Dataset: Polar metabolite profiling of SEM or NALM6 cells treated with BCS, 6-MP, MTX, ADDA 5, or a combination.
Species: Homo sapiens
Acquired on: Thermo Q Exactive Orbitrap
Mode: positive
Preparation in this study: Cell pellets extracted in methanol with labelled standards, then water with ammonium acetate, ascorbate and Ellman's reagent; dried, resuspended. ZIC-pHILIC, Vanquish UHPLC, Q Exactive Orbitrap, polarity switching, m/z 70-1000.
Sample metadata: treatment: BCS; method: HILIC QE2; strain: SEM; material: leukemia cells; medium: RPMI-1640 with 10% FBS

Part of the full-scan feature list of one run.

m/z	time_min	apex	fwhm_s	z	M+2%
175.043	8.97	2.3e5	26	-	-
329.145	8.97	2.2e5	16	-	-
383.011	8.97	2.0e5	15	-	-
358.073	8.97	1.7e5	28	-	-
301.054	8.97	1.5e5	12	-	-
248.095	8.97	1.4e5	13	-	-
182.052	8.97	1.1e5	9	-	-
329.097	8.97	8.7e4	13	-	-
391.098	9.00	8.8e5	12	1	-
214.032	9.00	7.7e5	13	-	-
582.989	9.00	3.2e5	21	-	-
323.108	9.00	3.2e5	18	-	-
384.090	9.00	1.4e5	10	-	-
380.118	9.00	1.3e5	19	-	-
165.066	9.00	1.2e5	12	-	-
210.097	9.00	1.1e5	18	-	-
209.077	9.02	8.2e5	34	-	-
265.111	9.02	7.4e5	29	-	-
248.035	9.02	4.4e5	9	-	-
339.108	9.02	3.5e5	6	-	-
72.081	9.02	3.2e5	13	-	-
122.071	9.02	2.7e5	25	-	-
353.118	9.02	1.7e5	28	-	-
415.097	9.02	1.3e5	18	-	-
258.054	9.02	9.9e4	13	-	-
421.107	9.02	9.5e4	12	-	-
136.062	9.04	8.7e5	10	-	-
189.196	9.04	2.1e5	26	-	-
352.123	9.04	2.0e5	50	-	-
356.071	9.04	1.4e5	25	-	-
180.113	9.04	1.3e5	23	-	-
173.201	9.04	1.3e5	13	-	-
357.092	9.04	1.3e5	12	-	-
195.123	9.04	1.1e5	28	-	-
686.097	9.07	3.8e5	10	-	-
332.561	9.07	3.5e5	10	2	-
370.052	9.07	2.5e5	10	-	-
181.097	9.09	4.9e5	28	-	-
374.130	9.09	3.3e5	13	-	-
211.108	9.09	2.3e5	31	-	-
169.986	9.09	1.6e5	7	-	-
144.048	9.09	1.4e5	26	-	-
706.008	9.09	1.3e5	15	-	-
212.165	9.09	1.2e5	15	-	-
136.062	9.12	9.2e5	7	-	-
123.055	9.12	8.6e5	22	-	-
73.790	9.12	6.3e5	12	-	-
428.036	9.12	2.9e5	12	-	-
542.068	9.12	2.5e5	10	-	-
73.789	9.12	2.1e5	18	-	-
73.901	9.12	1.2e5	7	-	-
72.044	9.12	1.2e5	19	-	-
110.027	9.14	6.9e5	12	-	-
192.087	9.14	6.6e5	19	-	-
169.058	9.14	5.3e5	15	-	-
130.059	9.14	4.5e5	19	-	-
147.065	9.14	4.5e5	18	-	-
147.090	9.14	3.3e5	16	-	-
789.129	9.14	2.9e5	9	-	-
147.061	9.14	2.3e5	13	-	-
507.127	9.14	2.2e5	16	-	-
848.131	9.14	2.0e5	10	-	-
421.335	9.14	1.8e5	32	-	-
133.058	9.14	1.7e5	7	-	-
420.318	9.14	1.6e5	59	-	-
172.133	9.14	1.6e5	26	-	-
274.054	9.14	1.6e5	18	-	-
117.102	9.14	1.5e5	23	-	-
100.039	9.14	1.3e5	15	-	-
236.076	9.17	8.2e5	13	-	-
437.092	9.17	7.4e5	19	-	-
130.010	9.17	6.1e5	16	-	-
148.004	9.17	6.0e5	10	-	-
251.036	9.17	5.9e5	9	-	-
130.089	9.17	4.4e5	20	-	-
133.060	9.17	3.2e5	6	-	-
108.011	9.17	2.5e5	13	-	-
456.059	9.17	2.4e5	31	-	-
282.081	9.17	1.8e5	44	-	-
433.331	9.17	1.6e5	54	-	-
365.071	9.17	9.4e4	12	-	-
153.029	9.19	3.9e5	13	-	-
167.048	9.19	3.2e5	15	-	-
293.145	9.19	2.6e5	10	-	-
75.031	9.19	2.4e5	16	-	-
399.250	9.19	1.9e5	47	-	-
256.263	9.19	1.4e5	16	-	-
183.040	9.21	8.3e5	16	-	-
85.052	9.21	4.3e5	9	-	-
486.071	9.21	3.6e5	12	-	-
398.033	9.21	2.4e5	9	-	-
127.020	9.21	1.9e5	7	-	-
176.067	9.21	1.4e5	15	-	-
250.111	9.24	5.0e5	42	-	-
626.978	9.24	2.4e5	23	-	-
163.133	9.24	1.8e5	50	-	-
85.041	9.24	1.5e5	7	-	-
112.039	9.26	3.7e5	34	-	-
80.049	9.26	3.3e5	18	-	-
567.051	9.26	2.8e5	20	-	-
113.023	9.29	4.9e5	25	-	-
147.099	9.29	2.2e5	12	-	-
235.634	9.29	2.1e5	9	-	-
351.055	9.29	1.4e5	13	-	-
365.082	9.31	4.7e5	19	-	-
365.105	9.31	4.0e5	15	-	-
130.061	9.31	3.6e5	16	-	-
289.054	9.31	2.1e5	18	-	-
377.028	9.31	1.5e5	9	-	-
101.017	9.31	1.2e5	19	-	-
222.061	9.34	4.8e5	25	-	-
178.043	9.34	4.7e5	22	-	-
473.119	9.34	3.3e5	12	-	-
363.114	9.34	2.7e5	13	-	-
284.028	9.34	2.5e5	16	-	-
159.029	9.34	2.0e5	20	-	-
306.263	9.34	1.9e5	40	-	-
552.075	9.34	1.8e5	16	-	-
190.050	9.34	1.8e5	16	-	-
269.106	9.34	1.8e5	13	-	-
353.118	9.34	1.7e5	16	-	-
248.124	9.34	1.4e5	19	-	-
368.082	9.36	1.0e6	6	-	-
361.182	9.36	4.7e5	16	-	-
237.006	9.36	4.2e5	16	-	-
416.067	9.36	4.1e5	25	-	-
394.078	9.36	4.0e5	12	-	-
391.017	9.36	2.1e5	22	-	-
164.085	9.36	2.0e5	19	-	-
373.037	9.36	2.0e5	19	-	-
361.124	9.36	1.6e5	20	-	-
364.087	9.36	1.5e5	19	-	-
330.081	9.36	1.3e5	22	-	-
128.071	9.36	9.7e4	26	-	-
493.111	9.39	8.2e5	13	1	-
157.061	9.39	5.8e5	16	-	-
267.061	9.39	5.3e5	12	-	-
311.050	9.39	5.0e5	13	-	-
209.056	9.39	4.1e5	10	-	-
181.061	9.39	2.5e5	15	-	-
239.139	9.39	2.4e5	18	-	-
146.980	9.39	2.2e5	29	-	-
478.083	9.39	2.1e5	18	-	-
151.050	9.39	1.8e5	7	-	-
309.092	9.39	1.8e5	9	-	-
347.108	9.39	1.8e5	15	-	-
98.024	9.39	1.6e5	9	-	-
279.090	9.39	1.6e5	12	-	-
414.059	9.39	1.4e5	10	-	-
760.581	9.39	1.3e5	9	-	-
204.087	9.39	1.3e5	12	-	-
74.024	9.41	8.9e5	13	-	-
197.056	9.41	8.9e5	13	-	-
90.055	9.41	8.8e5	12	-	-
393.102	9.41	8.0e5	16	-	-
179.045	9.41	6.7e5	12	-	-
134.058	9.41	6.3e5	10	-	-
351.043	9.41	5.5e5	10	-	-
551.073	9.41	5.3e5	18	-	-
144.982	9.41	4.5e5	41	-	-
429.059	9.41	4.3e5	13	-	-
447.105	9.41	4.2e5	10	-	-
193.054	9.41	3.7e5	18	-	-
433.093	9.41	2.9e5	20	-	-
342.103	9.41	2.5e5	16	-	-
375.091	9.41	2.4e5	26	-	-
216.087	9.41	2.2e5	18	-	-
492.114	9.41	2.1e5	10	-	-
175.043	9.41	2.1e5	10	-	-
255.016	9.41	2.0e5	15	-	-
205.082	9.41	2.0e5	16	-	-
197.045	9.41	2.0e5	12	-	-
375.051	9.41	1.8e5	23	-	-
317.078	9.41	1.6e5	6	-	-
145.061	9.41	1.6e5	18	-	-
346.113	9.41	1.5e5	12	-	-
167.034	9.41	1.5e5	13	-	-
182.045	9.41	1.4e5	13	-	-
204.070	9.41	1.3e5	13	-	-
540.092	9.41	1.1e5	10	-	-
452.103	9.41	1.0e5	12	-	-
291.082	9.43	1.1e6	10	-	-
199.021	9.43	1.0e6	13	-	-
375.040	9.43	9.0e5	25	-	-
264.071	9.43	6.8e5	12	-	-
146.045	9.43	5.0e5	41	-	-
318.081	9.43	4.3e5	20	-	-
276.998	9.43	4.2e5	13	-	-
308.097	9.43	3.4e5	23	-	-
234.061	9.43	3.4e5	16	-	-
381.113	9.43	3.2e5	23	-	-
217.082	9.43	3.2e5	13	-	-
264.084	9.43	2.8e5	10	-	-
111.008	9.43	2.6e5	37	-	-
294.100	9.43	2.4e5	23	-	-
323.060	9.43	2.4e5	10	-	-
163.050	9.43	2.3e5	9	-	-
344.058	9.43	2.3e5	15	-	-
350.108	9.43	2.2e5	15	-	-
312.092	9.43	2.1e5	26	-	-
